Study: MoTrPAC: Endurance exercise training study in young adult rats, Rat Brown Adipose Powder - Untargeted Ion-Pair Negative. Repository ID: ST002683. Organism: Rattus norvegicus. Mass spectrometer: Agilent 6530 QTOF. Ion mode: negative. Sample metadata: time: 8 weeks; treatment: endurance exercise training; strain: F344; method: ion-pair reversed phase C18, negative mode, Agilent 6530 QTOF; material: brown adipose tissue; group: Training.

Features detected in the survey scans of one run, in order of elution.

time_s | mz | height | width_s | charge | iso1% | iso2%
17 | 550.886 | 2.5e3 | 5 | - | - | -
17 | 546.988 | 2.5e3 | 49 | - | - | -
20 | 640.953 | 2.3e3 | 11 | - | - | -
29 | 550.889 | 3.0e3 | 35 | - | - | -
31 | 368.920 | 3.0e3 | 39 | - | - | -
33 | 634.882 | 2.4e3 | 16 | - | - | -
34 | 640.953 | 2.7e3 | 31 | - | - | -
35 | 616.927 | 3.1e3 | 28 | - | - | -
36 | 616.934 | 3.2e3 | 11 | - | - | -
48 | 536.915 | 2.5e3 | 16 | - | - | -
50 | 552.887 | 3.3e3 | 22 | - | - | -
52 | 358.964 | 2.6e3 | 28 | - | - | -
53 | 258.992 | 3.4e3 | 9 | - | - | -
54 | 452.913 | 3.0e3 | 7 | - | - | -
57 | 216.854 | 5.7e3 | 15 | - | - | -
57 | 158.939 | 4.8e3 | 30 | - | - | -
59 | 146.965 | 6.1e3 | 3 | - | - | -
60 | 143.990 | 1.1e4 | 3 | - | - | -
60 | 738.944 | 3.8e3 | 6 | - | - | -
60 | 656.952 | 3.3e3 | 7 | - | - | -
62 | 1032.959 | 4.1e3 | 8 | - | - | -
62 | 1028.975 | 3.9e3 | 10 | - | - | -
62 | 1037.932 | 2.9e3 | 30 | - | - | -
63 | 920.982 | 1.3e4 | 8 | - | - | -
63 | 650.038 | 9.0e3 | 8 | - | - | -
63 | 1034.939 | 7.2e3 | 6 | - | - | -
63 | 1116.946 | 6.6e3 | 6 | 1 | 50 | -
63 | 847.995 | 5.3e3 | 9 | - | - | -
63 | 1132.926 | 5.1e3 | 6 | - | - | -
65 | 337.986 | 9.6e3 | 7 | - | - | -
65 | 880.940 | 8.8e3 | 10 | - | - | -
65 | 945.976 | 6.4e3 | 6 | - | - | -
65 | 241.003 | 5.3e3 | 6 | - | - | -
65 | 1081.958 | 4.7e3 | 7 | - | - | -
65 | 1180.945 | 4.7e3 | 6 | - | - | -
65 | 1048.942 | 4.4e3 | 8 | - | - | -
65 | 503.999 | 3.8e3 | 10 | - | - | -
65 | 1091.938 | 3.2e3 | 6 | - | - | -
66 | 143.028 | 5.0e3 | 6 | - | - | -
67 | 797.939 | 1.2e4 | 6 | 1 | 79 | -
67 | 533.949 | 1.2e4 | 6 | - | - | -
67 | 893.039 | 1.2e4 | 6 | - | - | -
67 | 631.929 | 1.2e4 | 7 | - | - | -
67 | 924.868 | 1.2e4 | 6 | - | - | -
67 | 781.962 | 1.1e4 | 7 | 1 | 73 | -
67 | 452.937 | 1.0e4 | 6 | - | - | -
67 | 896.918 | 9.0e3 | 7 | - | - | -
67 | 811.033 | 8.7e3 | 7 | - | - | -
67 | 994.899 | 8.5e3 | 7 | - | - | -
67 | 618.949 | 8.4e3 | 10 | - | - | -
67 | 700.958 | 8.0e3 | 8 | - | - | -
67 | 550.917 | 8.0e3 | 7 | - | - | -
67 | 716.929 | 7.3e3 | 7 | - | - | -
67 | 1155.026 | 7.3e3 | 6 | - | - | -
67 | 1065.921 | 7.1e3 | 7 | - | - | -
67 | 602.976 | 5.7e3 | 9 | - | - | -
67 | 1089.938 | 5.7e3 | 6 | - | - | -
67 | 783.043 | 5.5e3 | 6 | - | - | -
67 | 1097.938 | 5.4e3 | 7 | - | - | -
67 | 520.972 | 4.8e3 | 12 | - | - | -
67 | 1015.940 | 4.5e3 | 6 | - | - | -
67 | 1088.991 | 4.5e3 | 7 | - | - | -
67 | 881.022 | 4.0e3 | 6 | - | - | -
67 | 767.066 | 3.9e3 | 6 | - | - | -
67 | 799.021 | 3.4e3 | 6 | - | - | -
68 | 943.089 | 9.4e3 | 6 | - | - | -
68 | 1057.046 | 9.2e3 | 6 | - | - | -
68 | 1041.070 | 9.1e3 | 6 | - | - | -
68 | 1139.050 | 6.4e3 | 6 | - | - | -
68 | 879.062 | 5.9e3 | 7 | - | - | -
68 | 631.049 | 4.9e3 | 6 | - | - | -
68 | 961.065 | 4.6e3 | 6 | - | - | -
68 | 701.038 | 3.5e3 | 6 | - | - | -
68 | 983.005 | 3.2e3 | 9 | - | - | -
71 | 116.928 | 8.0e3 | 4 | - | - | -
73 | 284.099 | 4.2e3 | 4 | - | - | -
73 | 161.046 | 3.7e3 | 4 | - | - | -
73 | 74.025 | 2.7e3 | 6 | - | - | -
74 | 402.165 | 1.2e4 | 3 | - | - | -
74 | 242.080 | 1.2e4 | 4 | - | - | -
74 | 325.126 | 9.2e3 | 4 | - | - | -
74 | 271.005 | 9.0e3 | 9 | - | - | -
74 | 286.979 | 4.0e3 | 3 | - | - | -
75 | 875.210 | 6.3e3 | 4 | - | - | -
75 | 1125.240 | 5.6e3 | 4 | - | - | -
75 | 1000.228 | 5.1e3 | 3 | - | - | -
75 | 771.062 | 3.5e3 | 4 | - | - | -
75 | 537.007 | 3.3e3 | 3 | - | - | -
76 | 839.121 | 1.3e4 | 4 | 1 | 32 | 31
76 | 1008.178 | 1.2e4 | 4 | 1 | 42 | -
76 | 964.135 | 1.1e4 | 4 | - | - | -
76 | 589.093 | 1.1e4 | 4 | - | - | -
76 | 1089.150 | 8.5e3 | 4 | - | - | -
76 | 714.107 | 7.5e3 | 4 | - | - | -
76 | 1125.630 | 6.8e3 | 4 | - | - | -
76 | 966.133 | 4.1e3 | 4 | - | - | -
76 | 503.047 | 3.5e3 | 5 | - | - | -
76 | 1123.258 | 3.3e3 | 4 | - | - | -
76 | 521.034 | 3.1e3 | 5 | - | - | -
76 | 646.048 | 2.4e3 | 4 | - | - | -
